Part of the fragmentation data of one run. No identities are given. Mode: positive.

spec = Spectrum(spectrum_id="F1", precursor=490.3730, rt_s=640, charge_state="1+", peaks=[(86.096, 359), (104.107, 10000), (132.102, 1960), (490.373, 8477)])

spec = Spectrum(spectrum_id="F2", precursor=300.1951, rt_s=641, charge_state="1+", peaks=[(214.122, 2351), (228.138, 947), (238.122, 275), (242.154, 574), (243.161, 1813), (244.169, 10000), (256.133, 2546), (285.172, 1154), (300.195, 4570)])

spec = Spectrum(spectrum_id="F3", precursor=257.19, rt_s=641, peaks=[(95.085, 1770), (105.070, 1442), (107.086, 1625), (123.080, 1557), (131.085, 3205), (133.101, 2821), (135.117, 3493), (145.101, 2572), (171.117, 1465), (173.132, 7490), (187.112, 6006), (201.127, 2576), (215.180, 1861), (257.189, 10000)])

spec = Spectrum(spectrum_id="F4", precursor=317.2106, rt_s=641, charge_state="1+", peaks=[(81.070, 1372), (93.070, 1068), (95.086, 1065), (105.070, 913), (107.085, 1449), (119.086, 1154), (133.101, 1190), (159.117, 1064), (161.096, 967), (173.133, 1333), (187.112, 991), (261.149, 939), (299.201, 1432), (317.211, 10000)])

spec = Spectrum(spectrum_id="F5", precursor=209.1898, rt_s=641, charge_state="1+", peaks=[(81.070, 449), (83.086, 362), (85.101, 831), (93.070, 648), (95.085, 1729), (97.065, 704), (107.085, 712), (109.101, 371), (111.080, 4429), (113.096, 872), (121.101, 431), (135.117, 436), (191.179, 423), (209.190, 10000)])

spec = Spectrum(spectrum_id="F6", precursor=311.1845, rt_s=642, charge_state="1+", peaks=[(81.070, 1046), (83.085, 679), (93.070, 737), (95.085, 1302), (107.086, 767), (109.101, 1246), (121.101, 1166), (123.116, 686), (135.116, 768), (153.054, 927), (209.117, 10000), (237.112, 8838), (255.122, 1514), (293.247, 2788)])

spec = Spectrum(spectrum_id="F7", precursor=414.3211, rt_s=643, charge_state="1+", peaks=[(85.101, 2070), (89.060, 5830), (93.070, 1138), (99.044, 857), (109.101, 531), (121.065, 8179), (133.086, 2698), (147.080, 762), (165.091, 4849), (177.112, 987), (209.117, 1027), (271.154, 10000), (291.232, 576), (397.295, 1196)])

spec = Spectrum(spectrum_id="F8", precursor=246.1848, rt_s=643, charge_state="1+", peaks=[(83.086, 435), (94.065, 1979), (97.101, 1425), (134.096, 2184), (146.096, 1562), (150.092, 842), (158.096, 404), (162.091, 1799), (162.128, 394), (185.120, 370), (186.127, 392), (218.191, 1053), (228.175, 4849), (246.186, 10000)])

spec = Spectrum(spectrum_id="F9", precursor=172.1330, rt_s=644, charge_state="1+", peaks=[(81.070, 496), (83.086, 483), (85.065, 208), (91.054, 295), (93.070, 267), (95.085, 655), (109.101, 10000), (111.080, 378), (119.085, 817), (137.096, 625), (155.106, 1479), (172.133, 267)])

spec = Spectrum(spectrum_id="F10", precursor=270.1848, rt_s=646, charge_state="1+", peaks=[(158.154, 521), (172.112, 599), (186.128, 257), (200.143, 406), (212.143, 1060), (214.131, 295), (214.159, 10000), (228.147, 313), (242.190, 560), (270.185, 7632)])

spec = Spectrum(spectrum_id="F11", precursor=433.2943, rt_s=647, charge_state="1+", peaks=[(81.070, 1000), (83.049, 2463), (93.070, 790), (95.086, 1261), (97.065, 1183), (107.085, 1168), (109.101, 831), (119.085, 1028), (121.101, 982), (125.060, 1826), (133.101, 1185), (135.117, 1062), (143.070, 10000), (175.148, 1011)])

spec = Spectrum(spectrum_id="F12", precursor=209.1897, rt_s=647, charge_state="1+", peaks=[(81.070, 475), (93.070, 622), (95.086, 836), (97.065, 427), (107.085, 919), (109.101, 640), (111.080, 1216), (121.101, 550), (125.096, 685), (135.117, 446), (139.112, 1136), (150.065, 599), (153.091, 619), (209.190, 10000)])

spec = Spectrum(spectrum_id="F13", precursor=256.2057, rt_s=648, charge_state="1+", peaks=[(104.049, 296), (107.085, 317), (121.101, 322), (132.081, 542), (163.148, 612), (172.112, 363), (198.127, 256), (212.143, 963), (213.150, 316), (214.158, 247), (226.159, 909), (227.167, 306), (254.190, 1543), (256.206, 10000)])

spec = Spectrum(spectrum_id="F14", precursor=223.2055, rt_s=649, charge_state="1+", peaks=[(81.070, 626), (85.101, 579), (95.085, 1243), (97.065, 600), (107.085, 765), (109.101, 1272), (111.080, 576), (113.096, 626), (121.101, 923), (125.096, 1260), (153.127, 576), (167.143, 802), (205.195, 511), (223.206, 10000)])

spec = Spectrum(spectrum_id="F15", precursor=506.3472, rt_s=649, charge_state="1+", peaks=[(139.039, 1738), (153.091, 2385), (165.091, 1895), (167.107, 3154), (195.101, 1716), (213.112, 9043), (293.138, 2256), (331.190, 4487), (345.242, 1724), (349.201, 3884), (387.253, 10000), (405.264, 5220), (471.310, 4751), (489.320, 3860)])

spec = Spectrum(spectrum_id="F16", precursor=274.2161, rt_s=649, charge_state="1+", peaks=[(85.065, 205), (104.049, 205), (106.065, 4910), (132.081, 917), (134.096, 573), (146.096, 604), (147.104, 911), (148.112, 2076), (160.112, 634), (162.091, 555), (181.159, 234), (202.159, 1180), (256.206, 1268), (274.216, 10000)])

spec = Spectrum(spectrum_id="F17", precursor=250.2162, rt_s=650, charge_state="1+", peaks=[(81.070, 193), (138.091, 7109), (209.190, 760), (250.216, 10000)])

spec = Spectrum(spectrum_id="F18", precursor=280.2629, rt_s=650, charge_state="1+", peaks=[(81.070, 9946), (83.086, 5259), (93.070, 2908), (95.085, 10000), (97.101, 4092), (109.101, 7441), (121.101, 3125), (123.117, 3213), (133.101, 3972), (147.117, 2935), (161.132, 2871), (245.226, 8140), (263.237, 6982), (280.262, 4902)])

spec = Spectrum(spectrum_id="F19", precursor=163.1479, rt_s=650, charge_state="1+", peaks=[(79.054, 2135), (81.070, 332), (83.086, 228), (91.054, 685), (93.070, 5996), (95.085, 370), (105.070, 776), (107.085, 8291), (119.085, 289), (121.101, 10000), (135.117, 1816), (163.148, 7056)])

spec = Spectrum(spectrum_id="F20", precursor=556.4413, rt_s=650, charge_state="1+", peaks=[(85.101, 1576), (87.044, 590), (89.060, 10000), (97.101, 507), (117.091, 695), (131.070, 744), (133.086, 5688), (177.112, 1758), (221.137, 361), (257.248, 861), (301.274, 488), (371.227, 612), (447.347, 414), (539.417, 1064)])

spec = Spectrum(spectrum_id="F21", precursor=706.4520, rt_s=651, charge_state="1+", peaks=[(163.112, 482), (181.049, 1110), (191.106, 701), (209.117, 3870), (219.102, 562), (219.174, 1317), (237.112, 10000), (265.180, 465), (293.174, 5229), (323.185, 1073), (411.238, 604), (559.288, 1039), (615.352, 2964), (671.416, 2142)])

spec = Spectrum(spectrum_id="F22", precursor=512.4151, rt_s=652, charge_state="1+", peaks=[(85.101, 1746), (87.044, 419), (89.060, 10000), (97.101, 422), (105.070, 402), (117.091, 842), (133.086, 5791), (177.112, 1759), (221.138, 232), (257.247, 707), (301.273, 591), (327.200, 1100), (447.348, 477), (495.390, 1517)])

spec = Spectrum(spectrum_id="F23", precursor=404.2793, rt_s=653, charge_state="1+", peaks=[(81.070, 1255), (95.049, 1742), (95.085, 1567), (109.101, 1122), (123.117, 1086), (133.101, 651), (137.132, 546), (151.112, 2842), (161.132, 641), (207.210, 745), (262.179, 1136), (368.259, 1022), (386.269, 2959), (404.279, 10000)])

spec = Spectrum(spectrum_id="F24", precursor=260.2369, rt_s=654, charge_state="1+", peaks=[(83.086, 432), (94.055, 96), (94.065, 562), (97.101, 909), (106.065, 201), (111.117, 111), (134.096, 4631), (148.111, 823), (242.190, 126), (260.237, 10000)])

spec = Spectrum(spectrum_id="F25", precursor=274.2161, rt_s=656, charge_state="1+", peaks=[(85.101, 853), (97.101, 1003), (106.065, 1221), (134.096, 4448), (148.112, 654), (160.112, 1136), (162.091, 906), (166.073, 767), (180.088, 738), (181.159, 1054), (195.113, 1032), (220.181, 2253), (256.205, 1749), (274.215, 10000)])

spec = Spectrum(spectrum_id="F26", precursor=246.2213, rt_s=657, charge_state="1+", peaks=[(83.085, 274), (94.065, 632), (97.101, 617), (134.096, 5171), (148.075, 104), (148.112, 432), (176.107, 135), (189.115, 148), (204.137, 106), (216.175, 332), (217.146, 168), (246.221, 10000)])

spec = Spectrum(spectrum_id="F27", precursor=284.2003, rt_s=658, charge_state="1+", peaks=[(93.070, 259), (94.065, 289), (105.070, 600), (106.065, 277), (107.085, 746), (121.101, 712), (122.060, 496), (133.101, 1786), (135.117, 693), (161.132, 10000), (163.148, 1252)])

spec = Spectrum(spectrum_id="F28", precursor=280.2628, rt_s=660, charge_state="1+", peaks=[(81.070, 8872), (83.086, 5288), (95.085, 10000), (97.101, 4360), (107.085, 2646), (109.101, 6499), (121.101, 2532), (123.117, 2979), (133.101, 4014), (135.117, 2498), (147.117, 2515), (245.226, 7310), (263.236, 5947), (280.263, 7280)])

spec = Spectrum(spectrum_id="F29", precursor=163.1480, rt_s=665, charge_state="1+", peaks=[(79.054, 1787), (81.070, 226), (91.054, 376), (93.070, 6411), (95.085, 303), (105.070, 941), (107.085, 7925), (121.101, 10000), (135.116, 1096), (163.148, 7603)])

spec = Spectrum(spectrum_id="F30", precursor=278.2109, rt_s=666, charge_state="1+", peaks=[(151.063, 1193), (166.086, 3831), (278.211, 10000)])

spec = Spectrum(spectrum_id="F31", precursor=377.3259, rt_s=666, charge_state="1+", peaks=[(85.101, 1112), (89.060, 10000), (107.070, 945), (120.072, 231), (133.086, 3660), (139.819, 234), (151.096, 355), (177.113, 524), (195.123, 2593), (195.957, 244), (359.296, 267), (377.323, 500)])

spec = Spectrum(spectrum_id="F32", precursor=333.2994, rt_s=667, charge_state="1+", peaks=[(85.101, 2729), (89.060, 10000), (107.070, 331), (133.086, 1641), (151.096, 2181), (166.821, 202)])

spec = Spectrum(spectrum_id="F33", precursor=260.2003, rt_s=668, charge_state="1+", peaks=[(86.936, 357), (97.101, 622), (109.101, 897), (119.929, 457), (134.096, 1803), (148.112, 661), (191.812, 382), (230.190, 10000), (260.201, 7861)])

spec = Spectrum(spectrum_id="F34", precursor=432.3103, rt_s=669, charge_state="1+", peaks=[(95.049, 810), (98.096, 1121), (109.101, 1666), (121.101, 1079), (133.101, 1077), (135.116, 860), (147.080, 1340), (149.096, 735), (151.112, 837), (179.143, 1125), (192.137, 1070), (396.289, 2161), (414.300, 10000), (432.311, 7676)])

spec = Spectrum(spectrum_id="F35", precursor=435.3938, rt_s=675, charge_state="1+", peaks=[(109.101, 1041), (137.096, 301), (154.122, 10000), (171.149, 5869), (418.369, 260), (435.395, 332)])

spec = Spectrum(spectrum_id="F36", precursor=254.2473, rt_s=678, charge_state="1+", peaks=[(84.081, 2141), (87.044, 144), (109.101, 351), (126.128, 4573), (127.135, 398), (128.143, 685), (144.138, 1050), (156.138, 149), (236.238, 295), (254.248, 10000)])

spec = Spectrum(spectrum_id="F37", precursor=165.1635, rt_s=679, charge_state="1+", peaks=[(79.054, 288), (81.070, 5420), (95.085, 7192), (109.101, 10000), (123.117, 7271), (165.164, 4670)])

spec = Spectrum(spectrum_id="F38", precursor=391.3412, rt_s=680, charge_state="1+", peaks=[(85.101, 1068), (89.060, 10000), (97.101, 428), (133.086, 4531), (139.064, 515), (148.187, 445), (155.871, 467), (177.113, 746), (195.123, 2966)])

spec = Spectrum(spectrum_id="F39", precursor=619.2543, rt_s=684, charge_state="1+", peaks=[(455.221, 1766), (456.230, 1046), (483.220, 1779), (487.209, 990), (500.222, 1048), (501.224, 980), (511.211, 1669), (515.244, 1348), (527.209, 499), (543.236, 1454), (545.215, 985), (546.225, 1675), (587.231, 2078), (619.254, 10000)])

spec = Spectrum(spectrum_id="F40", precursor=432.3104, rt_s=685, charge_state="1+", peaks=[(81.069, 471), (89.060, 571), (98.096, 741), (107.086, 743), (109.101, 738), (121.101, 1190), (147.081, 532), (149.133, 1166), (151.111, 533), (161.133, 646), (235.081, 588), (396.290, 2754), (414.300, 10000), (432.312, 4971)])

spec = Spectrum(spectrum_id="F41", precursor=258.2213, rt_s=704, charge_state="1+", peaks=[(106.065, 3860), (148.112, 10000), (258.221, 1632)])

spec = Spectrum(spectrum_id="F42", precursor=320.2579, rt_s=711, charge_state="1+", peaks=[(75.044, 170), (99.080, 1231), (107.085, 176), (111.117, 149), (129.091, 289), (148.112, 4395), (163.148, 134), (183.026, 125), (202.158, 1364), (204.055, 124), (256.205, 1871), (275.926, 179), (288.232, 5498), (320.258, 10000)])

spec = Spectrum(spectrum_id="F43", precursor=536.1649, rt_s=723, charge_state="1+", peaks=[(91.057, 1337), (149.045, 1244), (167.055, 2910), (223.064, 385), (225.044, 509), (239.095, 638), (281.050, 1182), (283.031, 854), (299.061, 10000), (344.976, 1350), (359.028, 840), (415.036, 1154), (503.108, 438)])

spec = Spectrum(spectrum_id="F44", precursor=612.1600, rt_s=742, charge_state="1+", peaks=[(91.057, 946), (223.063, 3193), (225.043, 3152), (268.977, 272), (281.051, 1068), (283.029, 463), (285.010, 2147), (297.082, 2025), (299.061, 10000), (355.070, 6748), (356.071, 271), (357.070, 383), (371.105, 326), (503.939, 280)])

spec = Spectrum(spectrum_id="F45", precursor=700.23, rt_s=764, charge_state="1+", peaks=[(91.057, 5410), (167.055, 1383), (223.063, 2122), (225.043, 2097), (268.977, 732), (281.049, 1004), (285.009, 6699), (297.082, 728), (299.061, 6685), (355.070, 10000), (359.028, 4604), (371.101, 2546), (429.088, 1582), (445.119, 515)])

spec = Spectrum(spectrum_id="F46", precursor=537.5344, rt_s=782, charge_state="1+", peaks=[(281.295, 4055), (282.279, 10000), (299.305, 3311), (537.533, 1271)])

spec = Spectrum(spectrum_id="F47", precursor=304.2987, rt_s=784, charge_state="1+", peaks=[(80.050, 1979), (90.977, 3137), (236.906, 108), (286.198, 399), (286.699, 156), (304.299, 10000)])

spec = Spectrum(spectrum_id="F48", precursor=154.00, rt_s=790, peaks=[(84.960, 3918), (89.002, 3325), (89.951, 1080), (90.001, 7241), (98.007, 1235), (99.006, 1697), (101.011, 4753), (111.968, 825), (112.966, 10000), (113.016, 2292), (113.963, 1549), (119.957, 1429), (130.977, 2896), (141.959, 863)])

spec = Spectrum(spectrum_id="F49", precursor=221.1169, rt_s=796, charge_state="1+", peaks=[(90.976, 3032), (105.070, 834), (133.101, 1284), (137.059, 2181), (138.959, 1447), (147.116, 799), (156.970, 2966), (161.096, 10000), (165.054, 7451), (174.948, 840), (175.111, 2727), (179.106, 6304), (203.106, 2837), (221.116, 8882)])

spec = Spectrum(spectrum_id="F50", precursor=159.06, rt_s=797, peaks=[(76.928, 1132), (76.933, 683), (88.968, 2347), (89.940, 1089), (90.948, 2795), (105.935, 1154), (107.950, 2300), (117.960, 2019), (125.961, 2426), (128.951, 10000), (135.945, 5928), (135.970, 600), (146.961, 6099), (153.956, 3640)])

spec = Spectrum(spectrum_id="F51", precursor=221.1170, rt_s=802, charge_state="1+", peaks=[(90.976, 3782), (105.070, 535), (119.086, 898), (133.101, 1304), (137.060, 2341), (147.117, 880), (156.969, 903), (161.096, 8623), (165.055, 7002), (175.111, 2915), (179.106, 5776), (193.122, 952), (203.105, 2180), (221.116, 10000)])

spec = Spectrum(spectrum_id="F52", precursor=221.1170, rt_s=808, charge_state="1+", peaks=[(90.977, 1848), (105.070, 1307), (119.085, 1169), (133.101, 1340), (137.059, 2776), (147.081, 914), (147.117, 975), (161.096, 9751), (165.054, 8696), (175.075, 967), (175.111, 2886), (179.106, 7021), (203.107, 2905), (221.116, 10000)])

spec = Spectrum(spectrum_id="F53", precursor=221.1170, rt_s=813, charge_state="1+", peaks=[(90.976, 1020), (105.069, 910), (119.085, 1366), (133.101, 1366), (137.060, 2228), (147.080, 884), (161.096, 8838), (165.054, 6636), (175.112, 3223), (179.106, 6367), (179.981, 916), (193.122, 1124), (203.106, 2542), (221.116, 10000)])

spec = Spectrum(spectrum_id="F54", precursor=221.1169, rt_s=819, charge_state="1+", peaks=[(90.976, 956), (105.069, 798), (119.085, 1420), (133.101, 1638), (137.060, 2688), (147.079, 932), (161.096, 10000), (165.054, 7188), (175.075, 776), (175.111, 3472), (179.106, 6006), (193.121, 1002), (203.106, 2317), (221.116, 9492)])

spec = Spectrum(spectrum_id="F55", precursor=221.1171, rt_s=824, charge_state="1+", peaks=[(105.069, 842), (119.085, 1082), (133.101, 1416), (137.059, 2211), (137.095, 773), (147.080, 931), (147.116, 1186), (161.096, 9819), (165.054, 7153), (175.111, 4070), (179.106, 4771), (193.121, 1028), (203.106, 2859), (221.116, 10000)])

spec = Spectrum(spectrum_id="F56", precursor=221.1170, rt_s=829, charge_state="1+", peaks=[(90.976, 1006), (105.069, 953), (119.085, 1077), (123.080, 981), (133.101, 1208), (137.060, 3291), (161.096, 10000), (165.054, 6431), (165.090, 880), (175.112, 3896), (179.106, 6035), (193.122, 1555), (203.105, 3022), (221.116, 9775)])

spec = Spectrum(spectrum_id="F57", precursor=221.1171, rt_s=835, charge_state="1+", peaks=[(107.085, 1190), (119.085, 1044), (133.101, 1345), (137.060, 3022), (147.116, 1121), (161.096, 9741), (165.054, 6489), (175.074, 1075), (175.112, 4077), (179.106, 5493), (193.122, 1508), (203.069, 1033), (203.105, 2559), (221.116, 10000)])

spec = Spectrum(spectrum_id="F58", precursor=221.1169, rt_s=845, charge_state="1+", peaks=[(119.085, 928), (133.101, 1732), (137.060, 3198), (147.116, 938), (161.096, 10000), (165.054, 6128), (165.090, 977), (175.074, 1099), (175.111, 3596), (179.106, 5420), (193.121, 1058), (193.158, 1029), (203.106, 2681), (221.116, 9570)])

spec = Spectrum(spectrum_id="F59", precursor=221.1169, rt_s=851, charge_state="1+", peaks=[(105.069, 938), (119.085, 1237), (121.064, 1003), (133.101, 1782), (137.059, 2861), (147.080, 882), (161.096, 10000), (165.054, 5527), (175.074, 883), (175.112, 3572), (179.106, 6230), (193.121, 1120), (203.106, 2612), (221.116, 9185)])

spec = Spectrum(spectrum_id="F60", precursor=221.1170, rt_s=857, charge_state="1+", peaks=[(105.069, 1236), (119.085, 1425), (133.100, 1461), (137.060, 2734), (147.079, 1117), (161.096, 9331), (165.054, 7246), (175.074, 987), (175.111, 4226), (179.106, 6045), (193.122, 1136), (203.069, 971), (203.106, 2715), (221.116, 10000)])

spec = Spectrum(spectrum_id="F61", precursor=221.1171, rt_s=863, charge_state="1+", peaks=[(105.069, 1163), (119.085, 1023), (133.101, 1481), (137.060, 3225), (147.116, 970), (161.096, 9722), (165.055, 6431), (165.090, 977), (175.111, 3088), (175.148, 981), (179.106, 5664), (193.122, 1541), (203.106, 2812), (221.116, 10000)])
